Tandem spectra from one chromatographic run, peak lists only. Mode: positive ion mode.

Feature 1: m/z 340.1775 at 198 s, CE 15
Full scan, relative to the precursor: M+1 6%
340.180 | 100.0; 337.781 | 6.1; 299.113 | 6.8; 296.007 | 8.9; 265.228 | 14.0; 256.751 | 8.7; 254.991 | 6.3; 249.102 | 8.5; 241.991 | 6.1; 235.071 | 7.0; 234.115 | 9.1; 232.104 | 7.2; 223.066 | 9.1; 219.034 | 16.9; 210.948 | 6.8; 206.021 | 8.9; 199.165 | 7.8; 181.024 | 8.5; 175.042 | 8.3; 175.007 | 9.1; 147.012 | 9.7; 124.970 | 8.0; 124.120 | 6.1; 114.948 | 8.9; 113.004 | 7.8; 110.992 | 17.6; 105.070 | 7.4; 100.077 | 8.0

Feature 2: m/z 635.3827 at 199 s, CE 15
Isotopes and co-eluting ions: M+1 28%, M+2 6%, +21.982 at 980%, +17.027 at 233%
635.385 | 33.3; 618.390 | 32.6; 617.285 | 48.3; 616.517 | 30.3; 608.001 | 34.8; 561.128 | 33.7; 529.056 | 34.8; 526.270 | 38.2; 510.182 | 67.4; 477.005 | 33.7; 428.797 | 100.0; 426.088 | 33.7; 419.243 | 64.1; 381.112 | 30.3; 377.023 | 52.8; 350.034 | 37.1; 337.096 | 31.5; 293.178 | 46.1; 263.092 | 40.5; 241.082 | 32.6; 236.775 | 36.0; 229.292 | 51.7; 185.017 | 46.1; 179.037 | 39.3; 135.095 | 30.3; 133.090 | 37.6; 133.086 | 56.7; 124.005 | 29.2

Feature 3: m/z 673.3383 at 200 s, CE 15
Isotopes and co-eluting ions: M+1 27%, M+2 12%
673.344 | 100.0; 673.332 | 71.8; 657.171 | 15.4; 631.475 | 18.3; 614.348 | 25.9; 585.195 | 42.1; 540.265 | 13.1; 480.855 | 19.7; 480.011 | 15.9; 456.068 | 38.4; 419.034 | 15.4; 403.462 | 22.5; 343.119 | 17.3; 339.021 | 13.1; 313.018 | 20.6; 312.120 | 17.8; 311.102 | 12.3; 303.090 | 21.1; 294.049 | 14.5; 249.158 | 14.5; 247.095 | 20.6; 243.057 | 21.1; 237.038 | 12.6; 204.056 | 12.2; 196.022 | 14.5; 181.010 | 15.9; 155.988 | 17.8; 132.987 | 12.2

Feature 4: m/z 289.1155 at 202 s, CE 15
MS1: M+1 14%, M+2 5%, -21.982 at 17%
289.115 | 100.0; 255.777 | 7.1; 249.045 | 11.0; 248.111 | 14.7; 247.103 | 8.1; 245.098 | 6.5; 229.083 | 10.5; 220.078 | 7.6; 217.173 | 7.6; 202.077 | 13.9; 195.085 | 6.8; 176.106 | 11.5; 175.989 | 6.8; 168.076 | 8.1; 165.055 | 7.6; 163.054 | 8.1; 163.043 | 9.7; 155.088 | 11.0; 132.992 | 6.0; 130.999 | 7.6; 128.966 | 5.8; 120.974 | 9.4; 120.077 | 13.6; 116.975 | 9.2; 113.023 | 7.1; 112.900 | 6.3; 110.975 | 7.6; 107.086 | 8.6

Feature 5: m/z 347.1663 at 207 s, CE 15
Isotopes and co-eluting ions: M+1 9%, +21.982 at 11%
328.112 | 47.5; 320.125 | 72.1; 307.128 | 45.9; 305.099 | 45.9; 276.739 | 57.4; 260.994 | 45.9; 256.056 | 63.9; 252.006 | 83.6; 237.826 | 54.1; 225.199 | 68.8; 221.762 | 52.4; 200.854 | 100.0; 193.943 | 77.1; 185.992 | 45.9; 185.958 | 68.8; 181.932 | 44.3; 175.050 | 52.4; 174.091 | 42.6; 159.093 | 64.7; 149.070 | 50.8; 148.008 | 54.1; 147.982 | 42.6; 137.062 | 67.2; 132.041 | 47.5; 131.071 | 42.6; 129.075 | 78.7; 124.075 | 47.5; 103.058 | 53.9

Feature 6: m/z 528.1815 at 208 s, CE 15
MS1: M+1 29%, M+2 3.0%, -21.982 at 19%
528.178 | 24.7; 500.012 | 8.3; 487.308 | 8.9; 469.061 | 8.9; 468.929 | 10.2; 418.961 | 7.3; 412.197 | 7.3; 354.153 | 12.4; 353.156 | 11.2; 353.148 | 8.2; 352.151 | 100.0; 351.210 | 26.3; 349.697 | 10.2; 336.971 | 12.4; 317.997 | 8.9; 309.008 | 18.8; 297.120 | 14.0; 295.189 | 7.3; 294.143 | 8.9; 293.146 | 7.9; 261.153 | 9.8; 261.121 | 7.6; 259.133 | 11.1; 244.765 | 14.0; 181.999 | 8.6; 140.999 | 11.4; 120.995 | 8.3; 110.975 | 8.3

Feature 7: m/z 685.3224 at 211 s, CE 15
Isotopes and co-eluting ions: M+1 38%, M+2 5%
685.322 | 100.0; 629.319 | 1.8; 628.322 | 6.0; 628.306 | 1.1; 627.316 | 23.7; 584.296 | 0.8; 570.312 | 1.7; 569.955 | 1.1; 569.312 | 7.8

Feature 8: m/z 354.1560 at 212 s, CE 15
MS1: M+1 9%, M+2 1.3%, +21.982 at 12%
354.153 | 70.4; 336.162 | 81.5; 290.172 | 100.0; 276.055 | 51.9; 275.130 | 50.0; 271.982 | 48.2; 271.131 | 66.7; 262.177 | 53.7; 256.020 | 59.3; 251.835 | 77.8; 250.878 | 46.3; 247.130 | 48.2; 246.019 | 63.0; 239.115 | 48.2; 223.940 | 55.6; 221.086 | 81.5; 199.076 | 63.0; 197.095 | 77.8; 181.067 | 61.1; 172.033 | 76.0; 167.073 | 72.3; 149.062 | 55.3; 144.082 | 77.8; 135.981 | 48.2; 135.078 | 63.0; 128.071 | 77.5; 123.102 | 92.6; 110.978 | 50.0

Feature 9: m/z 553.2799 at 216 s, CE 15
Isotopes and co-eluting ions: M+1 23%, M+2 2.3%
548.261 | 40.3; 544.709 | 19.0; 496.291 | 14.5; 430.074 | 15.6; 426.869 | 15.1; 403.010 | 17.3; 380.145 | 23.4; 380.135 | 41.3; 379.139 | 100.0; 379.131 | 90.0; 361.030 | 21.2; 357.879 | 19.6; 349.065 | 14.5; 344.016 | 21.2; 339.250 | 19.0; 337.095 | 15.1; 325.733 | 19.6; 311.892 | 15.6; 289.059 | 60.0; 284.044 | 22.9; 267.076 | 17.3; 247.044 | 15.6; 243.108 | 22.4; 224.052 | 14.0; 216.073 | 20.1; 211.065 | 19.6; 206.944 | 16.2; 173.026 | 17.9

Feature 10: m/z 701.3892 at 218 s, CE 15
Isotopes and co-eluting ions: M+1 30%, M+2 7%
701.390 | 100.0; 570.068 | 0.7; 566.513 | 0.6; 465.021 | 0.7

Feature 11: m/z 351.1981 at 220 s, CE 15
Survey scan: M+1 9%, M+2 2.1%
351.195 | 28.5; 345.339 | 25.2; 308.788 | 17.1; 289.105 | 36.6; 279.029 | 19.5; 269.095 | 24.4; 244.166 | 17.1; 240.107 | 21.9; 238.967 | 19.5; 232.951 | 18.7; 219.093 | 24.4; 216.015 | 25.2; 193.053 | 19.5; 188.837 | 37.5; 186.993 | 37.5; 185.010 | 19.5; 175.113 | 26.0; 159.998 | 43.9; 155.039 | 22.8; 153.988 | 44.8; 147.009 | 22.8; 145.082 | 28.5; 140.998 | 17.9; 138.986 | 18.7; 137.061 | 39.9; 128.072 | 100.0; 121.025 | 18.7; 105.002 | 17.9

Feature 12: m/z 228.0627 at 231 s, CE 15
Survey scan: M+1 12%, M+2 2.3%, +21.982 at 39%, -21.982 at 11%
213.097 | 46.2; 203.143 | 48.7; 202.099 | 43.6; 200.057 | 51.3; 189.936 | 38.5; 184.054 | 74.4; 183.025 | 51.3; 175.076 | 51.3; 171.089 | 41.0; 163.008 | 61.6; 152.986 | 71.8; 151.894 | 43.6; 149.904 | 79.5; 145.018 | 46.2; 142.091 | 100.0; 141.070 | 100.0; 135.107 | 56.4; 133.104 | 43.6; 132.905 | 38.5; 131.086 | 60.8; 126.973 | 35.9; 121.100 | 50.2; 120.016 | 35.9; 116.062 | 92.4; 115.055 | 41.0; 105.073 | 51.3

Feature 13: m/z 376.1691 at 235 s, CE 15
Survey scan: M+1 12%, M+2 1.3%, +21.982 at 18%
376.168 | 66.7; 366.778 | 100.0; 339.146 | 49.7; 333.168 | 42.1; 319.137 | 61.4; 312.121 | 70.2; 297.788 | 71.9; 297.223 | 86.0; 286.779 | 40.4; 272.988 | 40.4; 233.899 | 45.6; 222.159 | 38.6; 218.078 | 36.8; 217.811 | 47.4; 206.115 | 47.4; 205.002 | 47.4; 196.104 | 80.7; 195.117 | 57.9; 194.078 | 49.1; 189.021 | 52.6; 170.053 | 80.7; 163.006 | 56.2; 152.019 | 82.5; 145.099 | 42.1; 131.086 | 56.2; 130.066 | 47.4; 123.996 | 56.2; 121.065 | 40.4

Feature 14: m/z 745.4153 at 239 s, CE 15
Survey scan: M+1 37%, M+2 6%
745.416 | 100.0

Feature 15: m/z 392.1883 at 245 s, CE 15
368.013 | 41.5; 335.013 | 36.6; 334.124 | 59.8; 334.075 | 56.1; 320.110 | 37.8; 302.049 | 35.4; 291.101 | 40.2; 269.131 | 47.6; 251.961 | 41.5; 246.039 | 36.6; 245.009 | 43.9; 243.169 | 36.6; 235.004 | 56.1; 219.129 | 37.8; 218.021 | 86.6; 217.017 | 47.6; 202.999 | 37.7; 193.015 | 41.5; 192.010 | 78.0; 181.016 | 72.0; 161.097 | 36.6; 157.062 | 42.7; 151.077 | 100.0; 149.023 | 76.8; 146.943 | 46.3; 143.086 | 52.1; 132.054 | 43.9; 121.032 | 62.2

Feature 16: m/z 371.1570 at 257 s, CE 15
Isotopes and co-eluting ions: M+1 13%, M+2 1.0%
371.155 | 75.3; 339.065 | 3.8; 334.132 | 5.5; 326.167 | 3.5; 325.150 | 3.5; 311.921 | 4.1; 267.074 | 3.1; 266.307 | 3.3; 253.095 | 4.8; 252.161 | 4.3; 243.963 | 5.9; 236.138 | 4.7; 232.141 | 5.7; 217.034 | 5.4; 201.024 | 3.8; 200.027 | 7.5; 199.021 | 13.5; 195.128 | 5.0; 194.122 | 100.0; 193.120 | 54.3; 191.109 | 4.8; 190.092 | 5.0; 179.065 | 3.8; 177.073 | 3.5; 151.073 | 6.2; 136.118 | 3.6; 123.113 | 7.3; 121.028 | 3.3

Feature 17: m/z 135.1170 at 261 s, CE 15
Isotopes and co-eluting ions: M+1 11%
105.069 | 100.0

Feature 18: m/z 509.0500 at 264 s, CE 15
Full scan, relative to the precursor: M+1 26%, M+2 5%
509.045 | 4.8; 488.357 | 3.7; 378.146 | 4.9; 335.067 | 5.2; 334.059 | 23.2; 333.057 | 100.0; 318.042 | 6.6; 274.095 | 3.8; 273.020 | 3.4; 270.004 | 3.3; 235.008 | 3.1; 218.001 | 3.6

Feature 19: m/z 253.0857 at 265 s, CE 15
221.036 | 52.3; 206.779 | 31.8; 196.018 | 38.6; 175.981 | 43.2; 173.022 | 68.0; 170.996 | 34.1; 170.934 | 31.8; 169.887 | 50.0; 164.986 | 31.8; 162.972 | 31.8; 160.955 | 65.9; 153.870 | 52.3; 147.083 | 54.5; 145.071 | 45.5; 141.040 | 59.1; 132.876 | 100.0; 132.015 | 40.6; 126.149 | 63.6; 124.056 | 38.6; 115.918 | 34.1; 114.844 | 97.7

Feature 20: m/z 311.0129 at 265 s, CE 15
283.113 | 42.9; 250.843 | 26.0; 231.997 | 28.3; 228.187 | 26.0; 210.826 | 26.8; 209.833 | 33.2; 209.826 | 100.0; 205.078 | 51.3; 188.830 | 32.2; 178.093 | 26.0; 173.021 | 46.7; 169.030 | 26.0; 166.966 | 30.6; 158.069 | 36.0; 157.047 | 37.5; 156.045 | 70.6; 156.042 | 24.7; 154.027 | 34.4; 141.021 | 30.6; 135.048 | 25.3; 133.075 | 44.4; 133.032 | 26.0; 128.848 | 28.3; 119.060 | 24.5; 109.039 | 29.9; 108.019 | 66.6; 107.061 | 37.5; 105.047 | 30.6

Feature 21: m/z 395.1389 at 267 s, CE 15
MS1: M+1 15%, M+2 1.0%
391.137 | 55.8; 381.068 | 53.9; 348.965 | 50.0; 347.094 | 61.5; 339.056 | 50.0; 332.942 | 90.4; 286.114 | 51.9; 285.965 | 48.1; 265.016 | 46.1; 223.956 | 63.5; 223.088 | 59.6; 221.110 | 75.0; 221.070 | 46.1; 219.047 | 49.5; 218.997 | 57.7; 217.054 | 76.9; 208.820 | 57.7; 197.090 | 100.0; 197.051 | 51.9; 194.990 | 61.5; 192.988 | 48.1; 188.980 | 75.0; 174.983 | 59.6; 147.972 | 61.5; 134.062 | 76.9; 119.062 | 44.2; 115.033 | 69.2; 111.940 | 50.0

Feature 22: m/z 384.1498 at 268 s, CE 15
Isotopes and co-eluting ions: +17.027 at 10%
308.058 | 22.8; 301.751 | 25.1; 297.029 | 30.8; 289.023 | 24.0; 283.061 | 22.8; 264.045 | 25.1; 256.995 | 29.6; 237.963 | 38.8; 219.929 | 36.5; 213.010 | 77.5; 208.769 | 25.1; 207.057 | 31.9; 191.034 | 47.9; 190.907 | 24.0; 188.887 | 25.1; 186.074 | 22.6; 176.070 | 26.2; 169.027 | 25.1; 152.966 | 26.0; 152.956 | 100.0; 141.039 | 67.3; 139.925 | 22.8; 132.948 | 33.0; 131.025 | 33.1; 130.032 | 34.2; 127.029 | 46.8; 107.026 | 35.4; 105.046 | 41.1

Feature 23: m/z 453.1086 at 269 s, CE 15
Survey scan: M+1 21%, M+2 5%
453.113 | 13.8; 407.002 | 11.4; 394.077 | 7.6; 343.103 | 9.1; 310.063 | 9.4; 303.077 | 9.7; 301.079 | 7.9; 301.030 | 8.5; 297.031 | 9.7; 278.991 | 10.3; 278.117 | 8.5; 277.125 | 20.2; 277.117 | 100.0; 276.068 | 7.3; 262.049 | 7.3; 259.112 | 28.7; 259.071 | 21.7; 223.039 | 10.0; 220.997 | 8.5; 210.998 | 10.0; 198.981 | 7.9; 193.078 | 7.3; 184.987 | 14.4; 181.989 | 11.1; 180.975 | 9.7; 180.064 | 10.8; 123.092 | 8.8; 107.061 | 8.2

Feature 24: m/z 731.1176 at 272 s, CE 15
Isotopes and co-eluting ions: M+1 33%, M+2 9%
731.117 | 59.8; 713.108 | 7.3; 561.023 | 5.9; 556.128 | 9.2; 555.123 | 30.5; 471.012 | 6.5; 441.009 | 3.3; 403.040 | 5.5; 386.036 | 13.1; 385.032 | 100.0; 349.019 | 7.2; 341.049 | 4.2; 339.035 | 6.9; 325.023 | 11.0; 309.034 | 3.4; 297.035 | 30.1; 282.047 | 4.0; 281.044 | 18.8; 279.028 | 4.6; 269.051 | 4.4; 269.044 | 5.7; 237.028 | 4.9; 209.039 | 14.1; 191.032 | 16.6; 126.943 | 3.7; 112.966 | 3.4

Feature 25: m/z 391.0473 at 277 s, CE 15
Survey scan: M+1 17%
391.048 | 100.0; 374.040 | 9.3; 373.036 | 14.0; 322.877 | 24.7; 310.002 | 11.9; 309.093 | 24.3; 288.038 | 9.7; 281.981 | 18.5; 270.755 | 17.2; 269.067 | 9.7; 268.951 | 8.8; 262.996 | 10.2; 260.006 | 10.2; 258.989 | 11.5; 236.994 | 10.2; 227.022 | 13.2; 201.122 | 11.5; 198.974 | 13.2; 194.844 | 19.0; 175.972 | 15.0; 154.041 | 13.2; 148.989 | 15.4; 147.965 | 9.3; 140.968 | 10.2; 137.969 | 11.9; 133.058 | 13.2; 119.021 | 15.4; 105.055 | 24.3

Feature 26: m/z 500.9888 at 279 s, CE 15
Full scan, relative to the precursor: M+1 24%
500.987 | 73.4; 482.412 | 29.4; 467.974 | 34.8; 465.967 | 30.3; 440.471 | 29.4; 433.086 | 29.4; 419.094 | 48.6; 419.084 | 86.2; 368.856 | 43.1; 342.898 | 32.1; 325.995 | 63.3; 325.126 | 44.9; 325.000 | 100.0; 324.992 | 59.6; 324.031 | 28.4; 303.966 | 37.6; 302.796 | 28.4; 300.930 | 30.3; 283.147 | 71.5; 274.703 | 45.9; 224.929 | 35.8; 223.990 | 38.5; 223.098 | 37.6; 203.001 | 38.5; 172.039 | 38.5; 162.053 | 27.5; 145.154 | 31.2; 140.035 | 30.3

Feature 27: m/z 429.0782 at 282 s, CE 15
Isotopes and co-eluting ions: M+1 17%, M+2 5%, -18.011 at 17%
315.087 | 11.6; 306.033 | 75.2; 305.021 | 60.6; 304.023 | 20.8; 304.016 | 100.0; 297.037 | 23.1; 280.034 | 21.1; 279.028 | 28.7; 255.129 | 10.8; 255.101 | 15.9; 253.090 | 53.5; 253.081 | 11.2; 240.050 | 10.8; 232.899 | 10.4; 232.012 | 28.7; 221.073 | 21.1; 218.033 | 12.4; 216.053 | 11.2; 200.029 | 19.9; 191.034 | 27.9; 181.069 | 11.6; 180.063 | 47.8; 172.034 | 12.8; 163.042 | 20.7; 144.053 | 11.2; 138.066 | 17.9; 130.040 | 12.8; 104.030 | 12.4

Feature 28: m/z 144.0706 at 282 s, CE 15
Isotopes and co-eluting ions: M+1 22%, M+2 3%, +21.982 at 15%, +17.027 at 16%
144.072 | 100.0; 117.041 | 34.0; 104.034 | 30.4

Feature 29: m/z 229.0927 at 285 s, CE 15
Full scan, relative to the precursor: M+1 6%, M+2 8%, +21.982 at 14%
212.954 | 32.9; 198.006 | 25.6; 189.953 | 28.6; 189.908 | 27.1; 186.975 | 25.7; 186.019 | 41.4; 175.039 | 31.4; 174.055 | 28.6; 171.003 | 21.4; 169.887 | 37.1; 168.890 | 94.3; 168.883 | 55.7; 150.872 | 27.1; 141.072 | 28.1; 141.039 | 100.0; 132.970 | 21.4; 132.878 | 97.7; 132.874 | 73.7; 131.873 | 35.7; 130.900 | 20.0; 128.037 | 45.7; 126.919 | 25.7; 104.979 | 32.7

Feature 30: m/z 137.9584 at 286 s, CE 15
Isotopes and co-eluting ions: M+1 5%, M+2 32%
122.036 | 52.9; 120.005 | 55.9; 113.999 | 100.0; 112.058 | 81.8

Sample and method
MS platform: Waters SYNAPT G2-S
